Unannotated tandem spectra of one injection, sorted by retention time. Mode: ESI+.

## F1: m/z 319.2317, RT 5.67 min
218.134 : 93 / 234.072 : 80 / 234.879 : 82 / 235.807 : 100 / 236.832 : 83 / 259.876 : 87 / 269.126 : 87 / 273.884 : 80 / 274.807 : 88 / 276.081 : 93

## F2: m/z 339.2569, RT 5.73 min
143.076 : 61 / 170.950 : 59 / 194.052 : 68 / 208.888 : 63 / 261.100 : 68 / 297.875 : 59 / 301.873 : 74 / 311.910 : 59 / 337.100 : 100 / 337.234 : 86

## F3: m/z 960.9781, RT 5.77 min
370.811 : 89 / 638.885 : 81 / 709.989 : 75 / 776.060 : 100 / 787.846 : 90 / 812.864 : 73 / 885.445 : 71 / 914.049 : 81 / 921.996 : 76 / 934.668 : 78

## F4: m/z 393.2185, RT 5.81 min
149.025 : 100 / 160.917 : 45 / 277.161 : 44 / 311.167 : 50 / 327.150 : 53 / 347.897 : 48 / 359.412 : 49 / 370.194 : 78 / 380.287 : 45 / 393.218 : 56

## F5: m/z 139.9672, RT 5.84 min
83.001 : 26 / 97.972 : 31 / 113.967 : 100 / 117.935 : 28 / 118.017 : 40 / 121.045 : 44 / 121.135 : 28 / 129.112 : 40

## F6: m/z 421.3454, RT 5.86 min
168.910 : 12 / 179.961 : 12 / 229.009 : 14 / 284.178 : 14 / 293.134 : 14 / 335.158 : 20 / 337.190 : 16 / 355.893 : 12 / 419.267 : 12 / 421.340 : 100

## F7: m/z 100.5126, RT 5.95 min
89.892 : 33 / 90.009 : 100 / 98.942 : 100

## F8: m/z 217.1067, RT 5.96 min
108.896 : 16 / 133.932 : 10 / 146.043 : 18 / 177.002 : 17 / 177.961 : 10 / 201.909 : 5 / 215.088 : 8 / 217.105 : 100

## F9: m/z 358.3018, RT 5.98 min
95.089 : 78 / 107.967 : 86 / 175.913 : 71 / 188.132 : 98 / 209.884 : 72 / 248.976 : 100 / 308.167 : 72 / 331.125 : 74 / 338.334 : 90 / 343.821 : 95

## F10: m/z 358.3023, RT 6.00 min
209.189 : 21 / 266.929 : 23 / 281.136 : 18 / 298.278 : 29 / 310.953 : 21 / 312.288 : 30 / 314.864 : 18 / 337.877 : 18 / 340.248 : 19 / 358.297 : 100

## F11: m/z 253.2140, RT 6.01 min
113.971 : 60 / 115.961 : 100 / 123.986 : 46 / 154.990 : 50 / 160.965 : 48 / 193.927 : 70 / 209.083 : 49 / 213.110 : 50 / 219.081 : 43 / 240.160 : 55

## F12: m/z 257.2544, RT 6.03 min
115.074 : 55 / 127.119 : 56 / 172.979 : 46 / 208.103 : 49 / 216.002 : 48 / 217.076 : 45 / 225.137 : 44 / 232.943 : 65 / 240.037 : 45 / 257.256 : 100

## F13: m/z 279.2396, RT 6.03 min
113.966 : 29 / 139.044 : 29 / 143.858 : 29 / 174.993 : 29 / 198.891 : 27 / 222.936 : 30 / 239.916 : 28 / 243.207 : 27 / 249.092 : 42 / 279.236 : 100

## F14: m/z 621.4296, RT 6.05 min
146.103 : 76 / 265.160 : 73 / 269.295 : 82 / 286.763 : 76 / 496.216 : 75 / 516.871 : 75 / 543.361 : 75 / 585.657 : 81 / 608.790 : 93 / 614.342 : 100

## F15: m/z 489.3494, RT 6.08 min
97.033 : 96 / 105.006 : 100 / 189.113 : 87 / 293.795 : 90 / 313.147 : 88 / 371.151 : 94 / 408.134 : 92 / 422.987 : 98 / 437.196 : 92 / 445.138 : 94

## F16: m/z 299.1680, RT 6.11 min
99.083 : 39 / 159.142 : 30 / 203.981 : 30 / 220.065 : 32 / 241.970 : 42 / 254.946 : 38 / 257.250 : 100 / 259.029 : 31 / 264.027 : 30 / 297.164 : 66

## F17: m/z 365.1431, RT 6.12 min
178.128 : 71 / 178.934 : 82 / 291.935 : 100 / 306.903 : 79 / 317.220 : 87 / 319.133 : 95 / 336.681 : 89 / 339.172 : 86 / 343.142 : 73 / 350.905 : 75

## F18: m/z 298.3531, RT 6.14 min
107.076 : 52 / 187.164 : 45 / 201.182 : 65 / 218.086 : 54 / 229.031 : 54 / 230.864 : 49 / 237.227 : 51 / 239.248 : 54 / 257.242 : 100 / 263.190 : 52

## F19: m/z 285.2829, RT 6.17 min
130.968 : 26 / 172.874 : 28 / 186.791 : 28 / 209.195 : 26 / 237.996 : 30 / 252.980 : 32 / 264.878 : 30 / 283.075 : 32 / 283.265 : 45 / 285.280 : 100

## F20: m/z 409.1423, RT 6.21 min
225.151 : 54 / 241.150 : 54 / 329.178 : 100 / 346.890 : 54 / 347.224 : 57 / 348.201 : 53 / 349.902 : 56 / 366.785 : 58 / 393.160 : 92 / 409.141 : 60

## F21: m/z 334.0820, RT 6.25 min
119.081 : 44 / 147.857 : 39 / 252.113 : 54 / 264.917 : 41 / 290.906 : 39 / 295.044 : 36 / 297.003 : 45 / 308.669 : 41 / 314.155 : 52 / 332.336 : 100

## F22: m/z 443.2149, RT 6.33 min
120.079 : 83 / 149.130 : 81 / 294.784 : 75 / 332.814 : 75 / 360.081 : 91 / 366.137 : 76 / 374.216 : 79 / 416.349 : 100 / 437.270 : 79 / 440.284 : 94

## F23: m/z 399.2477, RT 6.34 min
140.960 : 21 / 167.001 : 20 / 278.698 : 21 / 283.257 : 20 / 296.292 : 23 / 319.286 : 100 / 320.289 : 36 / 321.020 : 25 / 332.843 : 22 / 367.185 : 22

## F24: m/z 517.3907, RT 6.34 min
196.105 : 87 / 254.139 : 90 / 315.195 : 79 / 371.150 : 77 / 423.080 : 94 / 425.113 : 100 / 428.938 : 81 / 466.175 : 92 / 476.497 : 79 / 496.431 : 86

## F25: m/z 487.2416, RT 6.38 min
93.075 : 92 / 115.077 : 75 / 241.985 : 73 / 264.803 : 100 / 339.146 : 69 / 365.142 : 97 / 394.248 : 78 / 408.141 : 75 / 438.886 : 80 / 459.820 : 95

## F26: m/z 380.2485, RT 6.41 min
190.184 : 62 / 251.049 : 48 / 255.104 : 52 / 295.173 : 57 / 326.397 : 47 / 339.153 : 100 / 341.135 : 60 / 355.188 : 48 / 356.893 : 47 / 364.080 : 52

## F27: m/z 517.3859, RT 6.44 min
138.031 : 45 / 160.051 : 45 / 201.179 : 51 / 210.119 : 46 / 269.170 : 49 / 343.196 : 55 / 419.053 : 50 / 496.160 : 48 / 500.362 : 45 / 517.385 : 100

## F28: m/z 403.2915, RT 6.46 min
121.102 : 72 / 131.000 : 89 / 153.090 : 92 / 169.000 : 85 / 207.021 : 69 / 311.219 : 77 / 319.203 : 100 / 356.247 : 69 / 362.104 : 84 / 375.398 : 95

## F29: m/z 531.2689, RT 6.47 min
177.112 : 37 / 232.123 : 38 / 265.146 : 38 / 273.132 : 39 / 308.896 : 39 / 311.310 : 37 / 322.726 : 54 / 426.464 : 39 / 528.356 : 41 / 529.318 : 100

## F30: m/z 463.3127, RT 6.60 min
105.071 : 40 / 255.107 : 40 / 272.990 : 39 / 284.096 : 38 / 284.320 : 58 / 304.352 : 43 / 357.209 : 100 / 358.760 : 45 / 378.369 : 37 / 385.818 : 40

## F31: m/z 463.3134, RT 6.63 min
208.967 : 38 / 214.894 : 40 / 241.073 : 36 / 303.821 : 34 / 336.352 : 42 / 397.103 : 35 / 423.145 : 100 / 423.264 : 35 / 440.910 : 35 / 441.163 : 51

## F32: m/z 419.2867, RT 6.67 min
173.141 : 44 / 173.943 : 43 / 196.047 : 44 / 249.887 : 53 / 332.345 : 45 / 335.156 : 45 / 338.208 : 47 / 374.343 : 46 / 417.273 : 58 / 417.376 : 100

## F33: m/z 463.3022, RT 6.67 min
144.077 : 11 / 191.146 : 13 / 337.199 : 14 / 393.151 : 12 / 398.238 : 13 / 413.872 : 11 / 423.148 : 11 / 431.281 : 12 / 461.274 : 14 / 463.303 : 100

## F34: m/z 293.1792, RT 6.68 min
99.066 : 24 / 142.125 : 18 / 153.087 : 18 / 160.135 : 100 / 161.137 : 19 / 193.996 : 19 / 220.919 : 19 / 225.937 : 23 / 228.938 : 18 / 253.159 : 18

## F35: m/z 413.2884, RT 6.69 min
198.117 : 83 / 210.122 : 75 / 275.832 : 65 / 328.136 : 71 / 337.871 : 83 / 358.384 : 68 / 362.123 : 73 / 364.820 : 64 / 382.118 : 76 / 403.193 : 100

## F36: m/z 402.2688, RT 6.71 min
114.969 : 85 / 141.128 : 96 / 214.923 : 78 / 241.929 : 85 / 257.244 : 98 / 276.056 : 100 / 299.077 : 76 / 310.801 : 78 / 324.243 : 98 / 400.237 : 84

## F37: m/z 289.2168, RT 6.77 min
128.107 : 72 / 140.117 : 83 / 142.127 : 70 / 161.032 : 67 / 177.995 : 78 / 227.950 : 64 / 247.855 : 62 / 250.210 : 62 / 273.214 : 63 / 289.216 : 100

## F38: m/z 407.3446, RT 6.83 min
177.115 : 83 / 239.093 : 88 / 247.035 : 75 / 296.104 : 100 / 326.088 : 77 / 349.667 : 83 / 355.680 : 72 / 357.176 : 78 / 377.800 : 82 / 400.186 : 80

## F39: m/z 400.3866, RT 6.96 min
183.178 : 82 / 259.160 : 89 / 261.050 : 96 / 317.719 : 91 / 322.122 : 80 / 324.358 : 78 / 365.661 : 98 / 371.652 : 80 / 387.105 : 100 / 398.217 : 76

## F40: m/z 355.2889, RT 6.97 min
113.046 : 11 / 115.101 : 15 / 191.008 : 11 / 266.879 : 11 / 313.288 : 18 / 316.992 : 13 / 331.292 : 12 / 333.751 : 13 / 353.314 : 13 / 355.284 : 100

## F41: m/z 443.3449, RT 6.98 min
222.000 : 49 / 277.795 : 48 / 298.169 : 51 / 298.805 : 50 / 326.332 : 57 / 371.004 : 51 / 399.366 : 49 / 405.209 : 47 / 432.493 : 47 / 441.266 : 100

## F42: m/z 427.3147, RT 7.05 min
121.103 : 86 / 131.045 : 78 / 143.068 : 93 / 201.871 : 98 / 206.990 : 100 / 225.025 : 71 / 228.033 : 93 / 307.219 : 98 / 375.182 : 81 / 388.179 : 81

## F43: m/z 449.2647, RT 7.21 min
115.956 : 32 / 133.103 : 27 / 224.110 : 27 / 330.816 : 27 / 346.233 : 37 / 357.672 : 30 / 369.300 : 100 / 375.051 : 28 / 423.227 : 27 / 447.275 : 29

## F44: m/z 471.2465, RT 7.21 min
178.790 : 70 / 204.148 : 74 / 256.992 : 78 / 296.292 : 64 / 346.185 : 100 / 360.077 : 62 / 390.810 : 67 / 403.824 : 85 / 408.115 : 64 / 434.229 : 65

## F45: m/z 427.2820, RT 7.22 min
133.087 : 69 / 151.100 : 48 / 192.775 : 45 / 234.938 : 36 / 345.356 : 34 / 347.317 : 100 / 370.180 : 31 / 390.224 : 31 / 395.288 : 32 / 396.832 : 48

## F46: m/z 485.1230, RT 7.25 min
249.811 : 43 / 265.071 : 43 / 288.152 : 48 / 312.311 : 75 / 320.078 : 41 / 394.193 : 45 / 410.207 : 45 / 422.932 : 54 / 483.276 : 71 / 485.116 : 100

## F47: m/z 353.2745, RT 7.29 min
218.176 : 16 / 269.192 : 15 / 295.282 : 17 / 321.304 : 14 / 321.329 : 15 / 331.322 : 16 / 332.022 : 15 / 337.389 : 15 / 338.342 : 100 / 351.254 : 22

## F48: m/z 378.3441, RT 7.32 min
107.967 : 71 / 139.147 : 85 / 191.008 : 76 / 222.976 : 73 / 235.112 : 93 / 241.913 : 68 / 296.224 : 100 / 340.000 : 75 / 350.765 : 76 / 362.668 : 98

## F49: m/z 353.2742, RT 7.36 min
109.103 : 55 / 123.125 : 60 / 177.038 : 54 / 232.966 : 57 / 268.129 : 53 / 289.748 : 54 / 313.173 : 100 / 313.295 : 53 / 317.286 : 53 / 333.136 : 55

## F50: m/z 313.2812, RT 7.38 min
97.107 : 77 / 177.825 : 61 / 188.858 : 69 / 228.056 : 61 / 237.207 : 80 / 239.240 : 66 / 286.836 : 78 / 292.039 : 78 / 293.187 : 61 / 294.701 : 100

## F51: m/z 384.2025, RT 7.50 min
141.959 : 72 / 221.040 : 46 / 228.077 : 40 / 228.989 : 46 / 234.993 : 48 / 272.067 : 100 / 273.072 : 54 / 302.040 : 42 / 338.343 : 43 / 355.376 : 44

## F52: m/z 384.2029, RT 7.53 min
129.988 : 64 / 131.032 : 100 / 239.228 : 62 / 283.107 : 78 / 295.190 : 80 / 296.131 : 92 / 319.766 : 58 / 323.832 : 56 / 359.228 : 86 / 369.396 : 78

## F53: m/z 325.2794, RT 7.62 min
167.104 : 55 / 181.123 : 72 / 182.000 : 75 / 210.205 : 100 / 232.162 : 60 / 262.151 : 74 / 283.921 : 77 / 285.277 : 91 / 301.180 : 57 / 323.262 : 62

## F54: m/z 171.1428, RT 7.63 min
112.959 : 100 / 130.977 : 100 / 149.954 : 47 / 151.058 : 61 / 155.974 : 78

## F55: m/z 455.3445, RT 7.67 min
244.785 : 80 / 316.266 : 75 / 324.670 : 75 / 325.226 : 80 / 333.329 : 93 / 367.085 : 79 / 368.135 : 100 / 372.174 : 87 / 391.188 : 80 / 414.258 : 80

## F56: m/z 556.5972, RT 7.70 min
241.115 : 71 / 279.842 : 71 / 314.280 : 72 / 325.308 : 100 / 422.928 : 79 / 479.428 : 87 / 514.992 : 78 / 552.339 : 71 / 554.453 : 81 / 554.877 : 79

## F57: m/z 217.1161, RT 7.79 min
103.974 : 100 / 113.964 : 82 / 115.969 : 42 / 158.968 : 68 / 184.132 : 70 / 200.973 : 52 / 201.015 : 80 / 208.145 : 95 / 212.143 : 60 / 215.111 : 53

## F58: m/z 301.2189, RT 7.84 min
184.902 : 50 / 185.000 : 57 / 189.172 : 57 / 222.230 : 74 / 229.027 : 49 / 229.052 : 65 / 257.247 : 57 / 258.250 : 100 / 259.258 : 59 / 259.284 : 74

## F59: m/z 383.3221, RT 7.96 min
94.095 : 32 / 150.979 : 31 / 159.128 : 32 / 260.082 : 32 / 268.813 : 46 / 320.017 : 41 / 338.346 : 54 / 340.347 : 32 / 364.789 : 42 / 381.293 : 100

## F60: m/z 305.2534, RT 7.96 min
175.086 : 100 / 210.872 : 62 / 217.136 : 66 / 230.143 : 56 / 233.801 : 66 / 238.898 : 45 / 258.710 : 56 / 303.105 : 52 / 305.257 : 32

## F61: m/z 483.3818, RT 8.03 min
323.226 : 59 / 324.253 : 41 / 341.238 : 47 / 381.311 : 40 / 397.247 : 36 / 414.336 : 41 / 461.292 : 36 / 481.262 : 100 / 481.315 : 35 / 481.361 : 36

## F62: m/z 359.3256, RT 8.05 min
77.936 : 20 / 123.113 : 20 / 249.261 : 31 / 267.267 : 89 / 268.273 : 29 / 285.284 : 39 / 289.013 : 26 / 341.302 : 100 / 342.306 : 51 / 343.309 : 36

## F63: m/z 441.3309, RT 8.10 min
324.217 : 100 / 341.237 : 72 / 355.105 : 82 / 357.200 : 69 / 381.323 : 82 / 382.299 : 89 / 403.839 : 74 / 407.719 : 89 / 416.201 : 70 / 439.367 : 72

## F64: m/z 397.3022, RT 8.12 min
112.973 : 85 / 166.058 : 81 / 260.946 : 60 / 304.899 : 100 / 330.847 : 77 / 346.240 : 70 / 363.243 : 60 / 378.297 : 98 / 389.335 : 68 / 395.362 : 72

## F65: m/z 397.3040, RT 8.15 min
271.118 : 71 / 296.038 : 94 / 299.110 : 80 / 300.178 : 43 / 304.934 : 61 / 329.260 : 80 / 336.934 : 20 / 355.285 : 67 / 378.286 : 100 / 390.809 : 12

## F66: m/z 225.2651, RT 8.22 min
113.128 : 83 / 128.107 : 94 / 154.090 : 89 / 163.946 : 81 / 165.164 : 83 / 182.959 : 77 / 183.085 : 81 / 184.983 : 100 / 186.963 : 79 / 194.139 : 96

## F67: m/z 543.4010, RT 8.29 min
270.970 : 50 / 343.922 : 43 / 362.868 : 48 / 482.495 : 40 / 508.288 : 42 / 523.996 : 100 / 524.329 : 95 / 524.661 : 84 / 531.432 : 39 / 540.345 : 44

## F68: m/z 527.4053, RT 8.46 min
214.162 : 49 / 317.693 : 51 / 320.861 : 49 / 322.925 : 51 / 387.280 : 73 / 388.872 : 86 / 479.261 : 51 / 496.872 : 70 / 525.284 : 100 / 525.380 : 58

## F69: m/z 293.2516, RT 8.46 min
100.081 : 19 / 132.019 : 13 / 142.127 : 21 / 158.965 : 30 / 160.133 : 100 / 161.138 : 14 / 182.082 : 19 / 236.104 : 17 / 251.152 : 19 / 274.230 : 16

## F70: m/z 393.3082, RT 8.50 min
113.128 : 47 / 149.029 : 100 / 240.905 : 50 / 278.072 : 63 / 311.179 : 46 / 322.853 : 53 / 348.788 : 46 / 351.301 : 58 / 362.190 : 49 / 375.867 : 62

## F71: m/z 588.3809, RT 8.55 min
132.988 : 32 / 320.330 : 31 / 532.348 : 28 / 533.359 : 34 / 554.373 : 100 / 554.641 : 28 / 554.864 : 72 / 555.879 : 25 / 575.845 : 26 / 586.372 : 28

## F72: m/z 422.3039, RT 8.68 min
105.056 : 98 / 217.204 : 84 / 283.974 : 100 / 311.179 : 84 / 319.198 : 92 / 325.077 : 92 / 327.263 : 82 / 328.268 : 90 / 359.223 : 84 / 385.238 : 82

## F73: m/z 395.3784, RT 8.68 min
131.092 : 27 / 133.105 : 20 / 153.158 : 20 / 213.167 : 26 / 243.065 : 27 / 259.088 : 20 / 307.853 : 21 / 378.289 : 20 / 393.209 : 69 / 393.293 : 100

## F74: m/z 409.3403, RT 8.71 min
112.129 : 100 / 170.836 : 71 / 180.889 : 74 / 204.212 : 100 / 261.103 : 75 / 266.063 : 78 / 366.684 : 76 / 367.389 : 72 / 406.217 : 85 / 406.703 : 78

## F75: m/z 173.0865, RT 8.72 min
129.917 : 9 / 134.127 : 70 / 139.969 : 100 / 145.962 : 77 / 160.096 : 74 / 165.141 : 72 / 171.062 : 65

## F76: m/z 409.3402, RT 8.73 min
135.004 : 89 / 187.239 : 85 / 203.073 : 89 / 276.862 : 79 / 280.990 : 98 / 306.019 : 79 / 330.680 : 75 / 352.256 : 98 / 392.238 : 100 / 407.225 : 79

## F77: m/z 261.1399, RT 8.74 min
136.846 : 61 / 148.073 : 61 / 166.197 : 10 / 167.039 : 53 / 226.145 : 100 / 235.136 : 57 / 258.909 : 41 / 259.077 : 57 / 259.113 : 65

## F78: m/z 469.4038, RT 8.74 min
200.053 : 59 / 213.984 : 81 / 220.025 : 52 / 226.946 : 70 / 265.978 : 100 / 299.275 : 55 / 363.820 : 64 / 383.167 : 64 / 453.249 : 90 / 467.785 : 57

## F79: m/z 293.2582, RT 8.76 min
102.095 : 18 / 158.964 : 31 / 159.837 : 18 / 159.968 : 15 / 160.135 : 100 / 160.159 : 24 / 225.102 : 15 / 226.953 : 14 / 249.913 : 17 / 270.181 : 17

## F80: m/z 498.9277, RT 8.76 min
158.968 : 25 / 166.091 : 22 / 226.953 : 100 / 235.133 : 24 / 285.148 : 22 / 357.065 : 27 / 362.927 : 29 / 466.310 : 23 / 496.344 : 24 / 496.831 : 27

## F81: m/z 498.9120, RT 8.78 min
158.968 : 18 / 183.034 : 18 / 200.042 : 16 / 226.953 : 100 / 291.919 : 21 / 362.919 : 17 / 391.879 : 17 / 493.820 : 18 / 497.329 : 17 / 497.360 : 23

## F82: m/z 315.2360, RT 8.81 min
213.143 : 92 / 247.018 : 91 / 253.169 : 91 / 256.258 : 100 / 289.114 : 62 / 293.346 : 94 / 301.051 : 85 / 307.301 : 60 / 311.990 : 98 / 313.206 : 68

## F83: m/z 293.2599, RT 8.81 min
90.977 : 24 / 140.108 : 25 / 142.129 : 29 / 158.967 : 27 / 160.134 : 65 / 161.143 : 26 / 226.953 : 100 / 227.950 : 21 / 273.218 : 28 / 291.195 : 25

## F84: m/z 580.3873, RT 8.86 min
370.140 : 78 / 447.918 : 88 / 513.409 : 72 / 557.305 : 98 / 559.176 : 95 / 563.042 : 89 / 574.322 : 92 / 577.340 : 73 / 577.398 : 100 / 578.342 : 81

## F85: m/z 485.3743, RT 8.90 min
150.974 : 90 / 226.949 : 82 / 271.980 : 88 / 417.757 : 96 / 444.215 : 70 / 462.728 : 80 / 481.423 : 72 / 482.795 : 100 / 483.171 : 68 / 483.254 : 78

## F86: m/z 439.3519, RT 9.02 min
254.969 : 22 / 288.951 : 22 / 331.299 : 18 / 357.012 : 16 / 371.171 : 15 / 393.109 : 15 / 406.229 : 17 / 414.878 : 15 / 419.817 : 18 / 437.236 : 100

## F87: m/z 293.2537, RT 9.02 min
98.066 : 11 / 142.122 : 9 / 158.963 : 15 / 160.135 : 100 / 161.140 : 12 / 169.146 : 18 / 226.956 : 27 / 273.215 : 11 / 274.211 : 14 / 291.156 : 16

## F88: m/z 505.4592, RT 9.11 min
141.163 : 100 / 197.230 : 86 / 250.883 : 47 / 253.136 : 64 / 313.307 : 78 / 314.318 : 57 / 320.857 : 68 / 327.107 : 48 / 392.880 : 54 / 479.966 : 59

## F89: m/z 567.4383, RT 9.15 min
187.838 : 52 / 226.950 : 100 / 294.942 : 97 / 362.929 : 97 / 428.881 : 40 / 430.912 : 92 / 459.135 : 37 / 540.960 : 39 / 564.340 : 42 / 564.636 : 92

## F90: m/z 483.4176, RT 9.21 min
125.019 : 38 / 261.946 : 34 / 273.169 : 40 / 283.960 : 33 / 417.452 : 37 / 440.686 : 34 / 449.751 : 34 / 450.735 : 34 / 464.236 : 53 / 481.269 : 100

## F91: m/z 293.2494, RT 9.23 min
99.096 : 24 / 158.965 : 42 / 160.134 : 100 / 161.136 : 44 / 183.080 : 22 / 223.029 : 25 / 226.951 : 70 / 273.212 : 27 / 275.163 : 24 / 291.127 : 26

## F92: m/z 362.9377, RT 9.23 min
150.964 : 19 / 158.967 : 33 / 220.793 : 16 / 226.951 : 100 / 227.957 : 20 / 296.901 : 18 / 320.764 : 19 / 361.119 : 22 / 361.148 : 26 / 361.383 : 25

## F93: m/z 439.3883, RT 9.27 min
217.095 : 24 / 230.992 : 25 / 311.751 : 21 / 321.314 : 22 / 369.203 : 24 / 380.798 : 28 / 396.296 : 25 / 406.277 : 22 / 424.081 : 28 / 437.234 : 100

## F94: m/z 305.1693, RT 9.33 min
157.840 : 100 / 163.803 : 93 / 218.825 : 23 / 274.144 : 70 / 275.037 : 54 / 279.255 : 51 / 302.755 : 66 / 303.110 : 74 / 303.205 : 64

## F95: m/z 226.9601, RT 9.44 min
90.979 : 100 / 114.959 : 63 / 121.096 : 80 / 146.954 : 66 / 158.962 : 68 / 161.972 : 84 / 183.093 : 86 / 184.988 : 48 / 208.109 : 45 / 211.117 : 55

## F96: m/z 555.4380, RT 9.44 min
142.935 : 100 / 215.941 : 56 / 347.139 : 71 / 427.740 : 56 / 471.229 : 60 / 511.279 : 76 / 512.294 : 56 / 535.641 : 67 / 552.371 : 85 / 552.630 : 94

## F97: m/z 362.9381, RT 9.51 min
90.977 : 19 / 158.965 : 52 / 226.952 : 100 / 227.956 : 22 / 250.086 : 20 / 263.013 : 19 / 297.007 : 24 / 305.246 : 21 / 361.137 : 39 / 361.224 : 28

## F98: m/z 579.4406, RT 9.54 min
90.977 : 67 / 101.888 : 56 / 142.936 : 56 / 226.953 : 67 / 299.082 : 57 / 478.955 : 89 / 575.700 : 79 / 576.868 : 90 / 576.897 : 100 / 577.870 : 65

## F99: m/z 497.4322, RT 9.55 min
153.895 : 11 / 226.952 : 100 / 327.860 : 11 / 352.189 : 11 / 362.929 : 20 / 405.039 : 11 / 430.908 : 11 / 463.932 : 10 / 495.294 : 14 / 495.878 : 11

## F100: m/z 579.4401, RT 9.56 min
131.072 : 55 / 164.926 : 100 / 203.073 : 65 / 275.939 : 54 / 373.182 : 57 / 441.267 : 51 / 464.193 : 62 / 514.656 : 57 / 566.858 : 63 / 577.598 : 56

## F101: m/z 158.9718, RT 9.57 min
90.979 : 88 / 118.065 : 63 / 133.073 : 79 / 137.989 : 100 / 138.148 : 79 / 146.089 : 94 / 147.979 : 56 / 157.051 : 54 / 157.129 : 58

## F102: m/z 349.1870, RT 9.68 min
143.127 : 10 / 160.131 : 9 / 161.135 : 2 / 217.215 : 9 / 218.181 : 10 / 267.704 : 8 / 326.791 : 7 / 347.168 : 9 / 349.183 : 100

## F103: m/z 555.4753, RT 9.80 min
270.967 : 85 / 273.140 : 73 / 362.924 : 72 / 366.158 : 100 / 420.893 : 91 / 511.613 : 87 / 523.270 : 79 / 553.319 : 85 / 553.471 : 84 / 553.937 : 78

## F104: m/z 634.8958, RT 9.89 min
158.966 : 32 / 226.952 : 96 / 362.928 : 28 / 430.917 : 39 / 498.900 : 100 / 566.887 : 54 / 570.347 : 27 / 632.114 : 54 / 633.108 : 36 / 634.886 : 33

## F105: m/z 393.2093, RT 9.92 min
220.179 : 13 / 227.953 : 10 / 294.355 : 11 / 327.032 : 10 / 379.685 : 14 / 390.109 : 11 / 391.177 : 15 / 391.241 : 12 / 391.336 : 13 / 393.210 : 100

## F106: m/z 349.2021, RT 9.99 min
218.173 : 78 / 265.956 : 55 / 303.112 : 41 / 307.259 : 61 / 340.068 : 37 / 347.128 : 24 / 347.167 : 94 / 347.214 : 100

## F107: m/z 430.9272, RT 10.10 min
158.964 : 19 / 221.145 : 12 / 226.952 : 100 / 227.959 : 12 / 319.974 : 11 / 397.239 : 11 / 412.110 : 10 / 426.301 : 10 / 428.383 : 12 / 429.328 : 14

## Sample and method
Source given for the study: Homo sapiens
MS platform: maXis
Preparation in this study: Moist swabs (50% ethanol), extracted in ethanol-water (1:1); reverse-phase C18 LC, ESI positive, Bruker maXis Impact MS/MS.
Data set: 3D molecular analysis of skin surface -man -Woman. MS/MS Data
